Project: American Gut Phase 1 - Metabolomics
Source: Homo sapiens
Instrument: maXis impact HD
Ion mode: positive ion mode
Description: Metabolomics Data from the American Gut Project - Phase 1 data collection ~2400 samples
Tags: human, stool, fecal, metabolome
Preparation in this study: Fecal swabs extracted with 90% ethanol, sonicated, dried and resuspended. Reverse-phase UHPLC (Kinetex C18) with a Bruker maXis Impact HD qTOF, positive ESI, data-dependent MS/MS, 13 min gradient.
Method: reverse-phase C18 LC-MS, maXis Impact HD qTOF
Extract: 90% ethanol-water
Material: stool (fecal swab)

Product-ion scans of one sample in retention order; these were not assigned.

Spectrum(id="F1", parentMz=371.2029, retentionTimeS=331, mz=[93.071, 112.074, 131.081, 133.068, 147.116, 179.073, 195.116, 195.141, 208.905, 231.096, 254.182, 255.251, 255.319, 281.251, 283.202, 299.106, 337.252, 346.214, 347.193, 355.269, 369.284, 371.202], abundance=[4, 3, 3, 3, 4, 4, 3, 3, 4, 5, 3, 3, 3, 4, 3, 4, 3, 3, 3, 4, 4, 100])

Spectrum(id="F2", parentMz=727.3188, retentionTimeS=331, mz=[116.962, 132.102, 199.125, 214.161, 225.160, 226.166, 283.193, 305.146, 323.255, 354.354, 371.157, 413.263, 487.227, 586.983, 607.290, 665.319, 666.351, 667.286, 668.301, 715.190, 725.339, 727.320], abundance=[8, 8, 10, 11, 18, 14, 16, 9, 11, 11, 8, 15, 16, 9, 9, 14, 11, 24, 22, 9, 80, 100])

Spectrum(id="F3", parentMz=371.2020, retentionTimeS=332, mz=[87.041, 99.044, 101.056, 111.079, 129.069, 145.029, 161.134, 182.099, 185.025, 221.221, 233.189, 269.956, 297.987, 328.213, 329.182, 336.330, 346.205, 355.260, 369.160, 369.222, 369.303, 371.202], abundance=[3, 3, 2, 4, 3, 2, 3, 4, 2, 4, 2, 3, 3, 3, 2, 3, 6, 3, 3, 6, 3, 100])

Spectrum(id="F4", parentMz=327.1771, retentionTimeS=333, mz=[77.005, 91.053, 97.108, 98.094, 105.066, 107.082, 109.099, 127.142, 146.108, 165.103, 171.007, 179.103, 199.038, 221.136, 226.153, 266.137, 273.219, 284.293, 289.144, 289.219, 325.154, 327.175], abundance=[4, 5, 3, 3, 2, 8, 3, 2, 4, 3, 4, 3, 3, 4, 3, 3, 3, 3, 3, 3, 5, 100])

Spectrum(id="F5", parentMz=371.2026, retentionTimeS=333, mz=[98.982, 111.042, 149.128, 155.111, 159.120, 183.139, 197.967, 219.131, 221.188, 228.907, 234.181, 251.169, 252.044, 275.117, 294.224, 313.219, 328.183, 346.210, 347.208, 369.145, 369.198, 371.204], abundance=[6, 6, 5, 5, 9, 6, 9, 7, 9, 5, 5, 8, 10, 5, 10, 5, 6, 9, 5, 6, 9, 100])

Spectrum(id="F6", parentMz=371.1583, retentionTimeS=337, mz=[87.040, 89.063, 123.106, 187.027, 251.198, 253.088, 257.038, 310.208, 329.194, 329.721, 332.881, 334.896, 336.322, 338.161, 369.228, 371.164], abundance=[6, 11, 7, 10, 8, 7, 6, 7, 6, 8, 5, 6, 6, 5, 6, 100])

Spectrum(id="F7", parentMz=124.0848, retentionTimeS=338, mz=[82.062, 83.063, 84.046, 113.961, 124.086], abundance=[9, 7, 5, 7, 100])

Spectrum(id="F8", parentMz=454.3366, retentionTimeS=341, mz=[89.059, 133.083, 199.167, 200.171, 437.311, 438.316, 454.335], abundance=[2, 2, 100, 11, 16, 3, 9])

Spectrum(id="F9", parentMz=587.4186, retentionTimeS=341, mz=[89.058, 133.084, 177.110, 199.167, 200.171, 569.389, 570.391, 587.420], abundance=[4, 5, 3, 100, 13, 23, 8, 19])

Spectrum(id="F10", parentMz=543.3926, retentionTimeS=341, mz=[89.058, 133.084, 199.167, 200.171, 525.363, 526.365, 543.392], abundance=[3, 3, 100, 12, 17, 6, 8])

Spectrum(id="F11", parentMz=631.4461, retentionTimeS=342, mz=[89.058, 133.084, 199.167, 200.171, 613.416, 614.419, 631.446], abundance=[5, 5, 100, 12, 13, 4, 16])

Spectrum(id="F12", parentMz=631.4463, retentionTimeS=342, mz=[89.058, 133.084, 177.111, 199.167, 200.171, 613.418, 614.422, 631.447], abundance=[4, 4, 2, 100, 13, 11, 4, 13])

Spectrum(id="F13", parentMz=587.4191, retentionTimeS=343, mz=[89.058, 133.084, 177.110, 199.168, 200.171, 569.388, 570.390, 587.419], abundance=[4, 6, 3, 100, 12, 17, 5, 15])

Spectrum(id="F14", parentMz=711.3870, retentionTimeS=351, mz=[89.058, 117.092, 133.085, 155.071, 173.138, 177.113, 210.118, 323.259, 349.180, 371.160, 372.159, 385.175, 386.174, 398.789, 493.357, 538.761, 549.485, 627.890, 692.891, 708.390, 709.344, 709.467], abundance=[11, 15, 10, 10, 11, 12, 13, 10, 24, 100, 37, 54, 22, 12, 11, 11, 15, 14, 12, 11, 34, 12])

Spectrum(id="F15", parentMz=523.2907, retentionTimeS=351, mz=[121.098, 163.145, 199.173, 203.176, 204.179, 241.189, 323.855, 324.233, 341.205, 397.123, 403.256, 405.221, 406.242, 433.174, 440.043, 463.268, 465.244, 466.249, 487.265, 520.307, 521.277, 523.291], abundance=[17, 9, 10, 34, 15, 9, 12, 11, 13, 14, 9, 29, 18, 11, 11, 12, 32, 11, 10, 17, 25, 100])

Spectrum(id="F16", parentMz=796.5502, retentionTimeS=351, mz=[102.067, 125.089, 179.112, 226.129, 283.147, 372.172, 383.157, 402.914, 430.290, 457.707, 566.231, 593.317, 615.382, 673.526, 689.625, 713.335, 715.530, 749.339, 749.937, 792.581, 793.497, 796.551], abundance=[7, 6, 6, 5, 8, 5, 6, 7, 5, 7, 6, 5, 7, 5, 6, 6, 8, 10, 5, 9, 8, 100])

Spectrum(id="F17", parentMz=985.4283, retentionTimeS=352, mz=[117.072, 161.124, 167.090, 222.134, 252.141, 294.160, 364.237, 371.155, 372.165, 385.186, 536.165, 565.290, 623.312, 657.408, 745.334, 848.437, 923.422, 925.404, 926.404, 981.440, 983.476, 985.437], abundance=[9, 9, 9, 9, 9, 9, 20, 18, 15, 18, 9, 11, 10, 12, 16, 12, 10, 19, 18, 24, 14, 100])

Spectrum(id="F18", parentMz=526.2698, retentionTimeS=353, mz=[93.068, 107.082, 109.097, 119.085, 121.101, 133.098, 147.114, 161.128, 177.112, 203.176, 204.182, 345.199, 346.217, 405.220, 406.226, 411.159, 463.272, 465.243, 466.244, 523.291, 524.290, 526.268], abundance=[11, 5, 5, 5, 9, 5, 16, 6, 5, 22, 7, 41, 7, 54, 12, 8, 8, 100, 8, 29, 13, 99])

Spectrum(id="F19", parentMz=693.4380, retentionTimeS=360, mz=[131.066, 133.100, 134.111, 159.114, 177.112, 213.181, 214.186, 280.172, 315.232, 318.217, 449.276, 506.940, 520.930, 573.300, 575.327, 577.301, 637.304, 651.349, 689.438, 690.451, 691.455, 693.441], abundance=[4, 5, 4, 7, 4, 5, 6, 4, 5, 5, 4, 4, 4, 5, 4, 7, 4, 4, 9, 18, 24, 100])

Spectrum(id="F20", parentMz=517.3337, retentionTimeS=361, mz=[133.084, 135.105, 141.090, 161.138, 166.091, 221.134, 245.236, 259.247, 261.217, 264.216, 277.195, 277.220, 308.990, 321.215, 380.063, 383.242, 424.696, 514.307, 514.346, 515.297, 515.362, 517.334], abundance=[5, 4, 4, 4, 4, 5, 4, 4, 9, 4, 5, 4, 4, 4, 4, 4, 5, 10, 5, 7, 9, 100])

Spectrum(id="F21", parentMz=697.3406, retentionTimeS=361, mz=[117.073, 165.089, 173.128, 177.111, 199.144, 245.196, 439.238, 455.284, 516.312, 517.289, 575.320, 577.295, 635.335, 636.352, 637.313, 637.349, 638.326, 693.449, 693.727, 694.441, 695.364, 697.347], abundance=[9, 9, 12, 11, 12, 9, 9, 9, 10, 10, 10, 9, 28, 8, 24, 21, 15, 11, 13, 15, 100, 86])

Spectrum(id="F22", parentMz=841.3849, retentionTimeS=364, mz=[93.069, 129.072, 159.115, 173.130, 197.130, 279.213, 340.232, 364.235, 389.144, 404.298, 480.298, 481.265, 541.264, 601.300, 721.343, 779.383, 781.365, 782.357, 837.394, 838.388, 839.409, 841.390], abundance=[6, 4, 4, 4, 3, 8, 4, 3, 3, 3, 3, 6, 5, 8, 10, 6, 10, 6, 3, 4, 20, 100])

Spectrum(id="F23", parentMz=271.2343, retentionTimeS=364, mz=[95.084, 123.112, 125.094, 141.122, 147.120, 153.125, 159.113, 175.143, 187.150, 191.056, 202.165, 208.208, 212.235, 213.249, 215.184, 230.249, 235.208, 241.741, 250.247, 253.094, 254.245, 271.237], abundance=[9, 9, 9, 8, 10, 21, 17, 10, 11, 12, 9, 8, 34, 10, 13, 100, 9, 9, 17, 8, 19, 48])

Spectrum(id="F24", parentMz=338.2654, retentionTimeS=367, mz=[91.054, 105.067, 119.084, 131.070, 144.093, 151.153, 159.111, 221.151, 272.877, 278.189, 281.898, 295.239, 317.161, 338.263], abundance=[6, 8, 6, 5, 8, 7, 5, 4, 4, 7, 4, 5, 9, 100])

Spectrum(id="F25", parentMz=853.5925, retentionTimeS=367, mz=[100.085, 131.085, 133.083, 173.131, 176.131, 279.820, 335.265, 537.290, 614.296, 639.740, 690.472, 735.346, 736.389, 793.377, 798.425, 846.331, 849.539, 849.635, 850.549, 851.491, 851.527, 853.587], abundance=[2, 3, 3, 3, 2, 3, 2, 2, 3, 3, 3, 3, 3, 3, 3, 2, 6, 6, 5, 3, 2, 100])

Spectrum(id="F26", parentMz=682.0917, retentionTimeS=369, mz=[87.043, 89.060, 113.055, 133.084, 144.078, 166.088, 177.109, 247.209, 254.156, 291.237, 385.177, 407.210, 625.366, 674.427, 675.436, 676.417, 678.404, 679.415, 680.100, 680.426, 680.518, 682.089], abundance=[22, 60, 20, 98, 29, 37, 52, 32, 23, 28, 52, 24, 32, 22, 27, 22, 31, 40, 48, 86, 23, 100])

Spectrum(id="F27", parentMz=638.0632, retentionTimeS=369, mz=[85.099, 89.057, 121.063, 124.079, 127.147, 133.085, 146.089, 155.093, 165.089, 166.093, 177.108, 178.113, 221.140, 232.126, 247.204, 297.241, 333.215, 635.368, 635.896, 636.074, 636.408, 638.057], abundance=[31, 86, 33, 17, 29, 100, 17, 19, 17, 19, 48, 17, 34, 27, 29, 30, 17, 32, 20, 33, 64, 65])

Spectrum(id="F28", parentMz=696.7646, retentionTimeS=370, mz=[89.058, 133.083, 166.084, 177.110, 199.129, 247.206, 291.231, 311.204, 397.233, 407.204, 451.229, 457.257, 495.259, 637.323, 638.324, 689.113, 689.432, 690.751, 693.129, 694.776, 695.112, 696.763], abundance=[22, 71, 19, 45, 20, 26, 36, 17, 17, 22, 22, 15, 20, 45, 16, 21, 18, 20, 17, 56, 51, 100])

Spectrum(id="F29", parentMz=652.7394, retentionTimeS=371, mz=[87.042, 89.058, 133.084, 144.074, 166.090, 177.109, 188.103, 210.116, 221.136, 227.198, 232.129, 247.204, 291.231, 311.204, 451.233, 645.070, 645.406, 645.750, 646.723, 650.747, 651.083, 652.734], abundance=[18, 81, 84, 23, 18, 53, 18, 20, 28, 28, 21, 36, 31, 17, 19, 18, 33, 22, 21, 69, 62, 100])

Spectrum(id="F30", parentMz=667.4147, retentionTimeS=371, mz=[85.100, 87.042, 89.058, 121.063, 133.084, 144.077, 166.088, 177.109, 221.137, 247.206, 254.142, 311.204, 330.736, 407.206, 659.757, 660.084, 661.402, 661.719, 662.077, 665.424, 665.765, 667.408], abundance=[32, 26, 40, 22, 98, 21, 24, 53, 22, 25, 20, 15, 15, 18, 22, 23, 29, 15, 14, 46, 22, 100])

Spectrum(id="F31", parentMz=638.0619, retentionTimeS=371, mz=[85.100, 89.058, 121.062, 133.084, 144.077, 155.096, 166.089, 177.111, 188.100, 210.115, 247.206, 276.153, 291.231, 311.200, 407.204, 451.231, 495.254, 630.732, 632.384, 636.075, 636.405, 638.060], abundance=[29, 93, 17, 100, 23, 15, 24, 45, 21, 17, 37, 16, 25, 22, 17, 25, 17, 15, 20, 52, 30, 100])

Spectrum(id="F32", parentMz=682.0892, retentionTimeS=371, mz=[87.042, 89.058, 121.062, 133.085, 175.097, 177.111, 210.113, 221.139, 232.131, 247.207, 254.138, 291.230, 335.257, 407.204, 451.227, 495.256, 674.428, 675.428, 676.079, 680.095, 680.433, 682.086], abundance=[27, 63, 32, 96, 20, 57, 23, 18, 19, 36, 23, 38, 21, 26, 28, 18, 26, 23, 22, 73, 75, 100])

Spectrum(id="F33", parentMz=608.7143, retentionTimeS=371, mz=[85.100, 89.058, 121.062, 127.145, 133.083, 166.088, 177.110, 191.103, 221.136, 227.198, 232.126, 243.154, 247.202, 265.163, 289.190, 291.229, 407.200, 602.698, 603.027, 606.724, 607.053, 608.708], abundance=[28, 82, 17, 17, 100, 27, 62, 17, 33, 21, 18, 16, 41, 17, 17, 24, 22, 21, 28, 30, 20, 87])

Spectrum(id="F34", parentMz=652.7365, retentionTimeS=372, mz=[85.099, 87.042, 89.057, 117.089, 121.063, 124.078, 127.147, 133.083, 166.089, 177.110, 221.138, 232.130, 247.205, 291.230, 407.206, 451.229, 645.075, 645.413, 647.068, 650.747, 651.087, 652.735], abundance=[23, 18, 67, 20, 19, 30, 21, 90, 45, 43, 26, 15, 20, 28, 20, 29, 19, 18, 16, 70, 46, 100])

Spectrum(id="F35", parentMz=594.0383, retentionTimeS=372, mz=[85.100, 89.058, 102.067, 121.063, 124.078, 127.147, 133.083, 144.074, 166.089, 177.110, 178.114, 188.102, 199.125, 210.113, 221.135, 227.198, 232.128, 247.204, 254.139, 291.226, 407.202, 451.229], abundance=[36, 100, 21, 40, 19, 25, 88, 24, 24, 63, 20, 20, 19, 17, 25, 23, 27, 29, 20, 21, 25, 23])

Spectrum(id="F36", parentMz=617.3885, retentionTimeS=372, mz=[85.099, 87.042, 89.058, 121.064, 133.084, 155.096, 177.110, 221.138, 227.924, 245.935, 246.919, 247.205, 265.162, 267.940, 287.948, 289.940, 291.231, 393.968, 455.985, 475.992, 477.986, 540.006], abundance=[30, 21, 100, 32, 95, 37, 92, 42, 21, 37, 22, 31, 24, 21, 29, 29, 30, 34, 23, 31, 24, 39])

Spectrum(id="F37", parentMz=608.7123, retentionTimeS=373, mz=[85.099, 87.043, 89.058, 121.063, 133.083, 144.074, 166.089, 177.110, 188.100, 221.135, 232.129, 247.205, 265.161, 291.230, 407.198, 451.229, 601.044, 602.698, 603.036, 606.722, 607.051, 608.707], abundance=[34, 21, 83, 30, 100, 25, 26, 62, 20, 25, 19, 21, 20, 23, 19, 24, 20, 19, 24, 46, 26, 85])

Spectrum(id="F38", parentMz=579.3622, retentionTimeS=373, mz=[85.099, 89.058, 121.063, 127.146, 133.084, 144.074, 146.092, 155.097, 166.087, 177.110, 188.101, 199.123, 221.137, 227.201, 247.203, 291.228, 407.202, 451.230, 495.258, 573.682, 577.372, 579.354], abundance=[37, 100, 29, 22, 83, 18, 16, 19, 16, 54, 25, 23, 24, 20, 22, 37, 20, 26, 22, 16, 17, 42])

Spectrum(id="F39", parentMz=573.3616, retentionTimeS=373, mz=[85.100, 87.043, 89.058, 102.066, 121.063, 124.080, 133.084, 155.098, 165.089, 166.087, 168.105, 177.110, 188.101, 199.124, 210.116, 221.138, 227.198, 232.128, 243.149, 265.163, 291.232, 407.203], abundance=[28, 24, 94, 14, 28, 22, 100, 18, 15, 21, 13, 63, 16, 26, 13, 38, 25, 15, 17, 13, 14, 12])

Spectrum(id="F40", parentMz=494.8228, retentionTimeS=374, mz=[87.042, 89.058, 133.082, 146.091, 166.088, 177.110, 183.173, 227.200, 228.201, 232.132, 486.311, 486.818, 494.818], abundance=[3, 10, 6, 2, 3, 6, 3, 100, 15, 2, 5, 3, 4])

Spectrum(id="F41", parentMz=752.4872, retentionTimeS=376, mz=[227.199, 551.304, 749.451, 752.488], abundance=[2, 3, 1, 100])

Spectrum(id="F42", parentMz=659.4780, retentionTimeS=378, mz=[89.058, 133.084, 227.199, 228.202, 463.252, 641.447, 642.451, 659.477], abundance=[5, 6, 100, 14, 2, 10, 3, 16])

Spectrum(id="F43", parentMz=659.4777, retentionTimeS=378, mz=[89.058, 133.084, 177.110, 227.199, 228.202, 641.448, 642.452, 659.479], abundance=[5, 6, 3, 100, 15, 16, 5, 24])

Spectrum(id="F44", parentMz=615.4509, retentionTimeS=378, mz=[89.058, 133.084, 227.199, 228.202, 597.421, 598.422, 615.451], abundance=[5, 5, 100, 15, 13, 4, 14])

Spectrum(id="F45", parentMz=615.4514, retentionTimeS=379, mz=[89.058, 133.084, 177.110, 227.199, 228.202, 597.421, 598.423, 615.451], abundance=[4, 5, 3, 100, 16, 17, 6, 18])

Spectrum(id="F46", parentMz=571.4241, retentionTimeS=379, mz=[89.058, 133.084, 227.199, 228.202, 553.395, 554.398, 571.425], abundance=[3, 3, 100, 15, 15, 5, 10])

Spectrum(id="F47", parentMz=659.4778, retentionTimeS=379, mz=[89.058, 133.084, 177.110, 227.199, 228.202, 597.424, 641.448, 642.452, 659.478], abundance=[5, 4, 3, 100, 15, 3, 8, 3, 13])

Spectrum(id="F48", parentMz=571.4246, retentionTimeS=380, mz=[89.058, 133.084, 227.199, 228.202, 553.395, 554.396, 571.425], abundance=[4, 4, 100, 16, 12, 4, 9])

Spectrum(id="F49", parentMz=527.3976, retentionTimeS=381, mz=[89.058, 133.084, 227.199, 228.202, 509.368, 510.372, 527.395], abundance=[3, 3, 100, 15, 18, 6, 7])

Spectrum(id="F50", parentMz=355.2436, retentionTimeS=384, mz=[83.084, 87.026, 99.061, 105.069, 107.057, 117.071, 119.085, 133.096, 168.080, 180.089, 189.163, 203.177, 204.070, 230.194, 243.173, 267.199, 315.289, 323.138, 331.297, 337.979, 353.216, 355.244], abundance=[2, 2, 3, 2, 3, 3, 2, 3, 2, 2, 3, 2, 3, 2, 2, 2, 2, 2, 9, 2, 2, 100])

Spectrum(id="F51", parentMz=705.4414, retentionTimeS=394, mz=[87.044, 119.085, 133.085, 143.103, 177.108, 185.131, 209.117, 226.935, 227.197, 227.221, 315.206, 407.209, 463.297, 477.039, 583.339, 643.371, 697.081, 701.949, 702.493, 703.413, 703.481, 705.442], abundance=[6, 4, 8, 9, 3, 4, 3, 3, 4, 3, 3, 4, 3, 3, 4, 6, 3, 5, 7, 3, 3, 100])

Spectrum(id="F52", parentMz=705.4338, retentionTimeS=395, mz=[87.041, 133.081, 143.108, 171.135, 172.140, 199.148, 227.199, 253.132, 283.245, 284.247, 289.111, 291.226, 320.191, 343.253, 403.286, 583.332, 649.369, 702.497, 703.107, 703.398, 703.489, 705.437], abundance=[9, 14, 6, 10, 8, 9, 15, 6, 12, 9, 7, 7, 6, 7, 11, 8, 6, 10, 6, 11, 8, 100])

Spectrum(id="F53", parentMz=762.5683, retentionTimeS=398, mz=[133.083, 215.177, 227.199, 309.257, 337.252, 355.263, 356.265, 373.274, 374.277, 390.297, 395.255, 396.262, 759.473], abundance=[3, 3, 2, 6, 4, 13, 4, 23, 4, 6, 100, 7, 3])

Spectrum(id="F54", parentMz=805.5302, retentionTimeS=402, mz=[89.058, 119.083, 131.082, 133.085, 161.131, 183.138, 201.158, 243.164, 259.211, 367.295, 505.301, 511.299, 569.349, 691.369, 749.400, 751.401, 801.561, 802.507, 802.580, 803.528, 803.994, 805.532], abundance=[4, 2, 3, 2, 3, 2, 3, 2, 2, 2, 2, 2, 3, 2, 2, 3, 2, 2, 3, 3, 2, 100])

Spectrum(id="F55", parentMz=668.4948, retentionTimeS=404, mz=[89.058, 133.082, 133.100, 183.138, 199.131, 227.197, 253.214, 307.261, 308.264, 309.273, 325.273, 326.279, 427.268, 487.308, 547.323, 607.344, 608.342, 633.457, 634.466, 651.472, 665.386, 668.499], abundance=[12, 18, 13, 16, 11, 12, 15, 55, 17, 14, 79, 14, 12, 16, 16, 60, 15, 13, 28, 10, 47, 100])

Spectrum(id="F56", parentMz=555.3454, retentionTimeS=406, mz=[89.058, 133.084, 166.092, 177.116, 188.101, 211.204, 227.197, 228.202, 249.130, 255.230, 256.233, 257.225, 276.152, 299.254, 333.190, 435.212, 535.388, 544.846, 544.881, 552.862, 553.338, 555.344], abundance=[6, 5, 5, 6, 6, 3, 61, 8, 3, 36, 5, 7, 3, 3, 3, 2, 2, 4, 3, 8, 8, 100])

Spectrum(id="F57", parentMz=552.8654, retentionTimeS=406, mz=[83.084, 124.083, 133.083, 134.086, 177.112, 227.199, 228.201, 229.206, 243.153, 254.145, 255.229, 256.233, 298.172, 333.187, 455.338, 491.290, 541.866, 544.354, 544.858, 550.339, 551.312, 552.863], abundance=[5, 4, 10, 4, 6, 100, 14, 4, 4, 7, 89, 12, 4, 4, 4, 5, 4, 13, 5, 9, 7, 7])

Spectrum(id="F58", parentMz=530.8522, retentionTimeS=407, mz=[89.059, 133.085, 188.096, 211.209, 213.044, 232.125, 255.183, 255.229, 256.230, 257.239, 305.154, 320.184, 333.183, 337.152, 356.766, 417.245, 438.160, 522.337, 522.838, 523.338, 529.300, 530.845], abundance=[5, 11, 3, 2, 2, 4, 3, 100, 11, 3, 3, 2, 2, 2, 3, 2, 2, 7, 9, 3, 14, 7])

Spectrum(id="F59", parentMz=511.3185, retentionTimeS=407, mz=[81.029, 89.057, 117.086, 133.081, 144.077, 155.095, 177.114, 188.097, 210.119, 221.136, 227.199, 228.199, 233.171, 255.230, 256.234, 257.235, 276.155, 395.228, 500.332, 508.304, 508.839, 511.317], abundance=[2, 7, 2, 3, 1, 3, 4, 2, 2, 2, 20, 3, 2, 56, 12, 2, 1, 2, 3, 2, 2, 100])

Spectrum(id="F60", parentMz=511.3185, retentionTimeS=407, mz=[89.058, 133.084, 144.074, 166.089, 177.110, 186.122, 188.108, 211.206, 212.213, 227.199, 228.203, 232.125, 255.230, 256.233, 465.341, 500.322, 500.825, 501.332, 508.295, 508.841, 509.335, 511.317], abundance=[7, 6, 1, 2, 5, 1, 2, 4, 1, 24, 3, 2, 58, 14, 2, 5, 3, 1, 2, 3, 3, 100])

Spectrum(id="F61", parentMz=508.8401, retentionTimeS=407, mz=[89.058, 133.084, 166.088, 177.112, 188.102, 210.116, 211.204, 227.199, 228.206, 255.230, 256.232, 276.152, 315.211, 395.236, 500.826, 507.288, 508.836], abundance=[11, 9, 3, 3, 2, 2, 3, 31, 4, 100, 15, 2, 2, 4, 6, 7, 4])

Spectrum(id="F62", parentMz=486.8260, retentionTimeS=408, mz=[80.055, 89.058, 133.084, 177.110, 188.105, 211.204, 221.139, 232.128, 254.139, 255.229, 256.234, 257.234, 315.214, 377.213, 425.289, 478.314, 478.815, 481.260, 485.273, 486.823], abundance=[3, 16, 13, 9, 2, 3, 4, 5, 4, 100, 19, 2, 5, 2, 2, 3, 3, 2, 22, 3])

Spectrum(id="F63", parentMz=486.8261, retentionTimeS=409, mz=[81.072, 85.100, 89.059, 133.084, 134.089, 144.072, 166.090, 177.111, 188.107, 211.205, 232.126, 255.230, 256.234, 257.232, 276.153, 293.205, 315.221, 478.310, 478.815, 479.309, 485.270, 486.822], abundance=[2, 3, 7, 6, 3, 5, 6, 5, 4, 5, 4, 100, 25, 3, 2, 2, 3, 2, 3, 3, 15, 3])
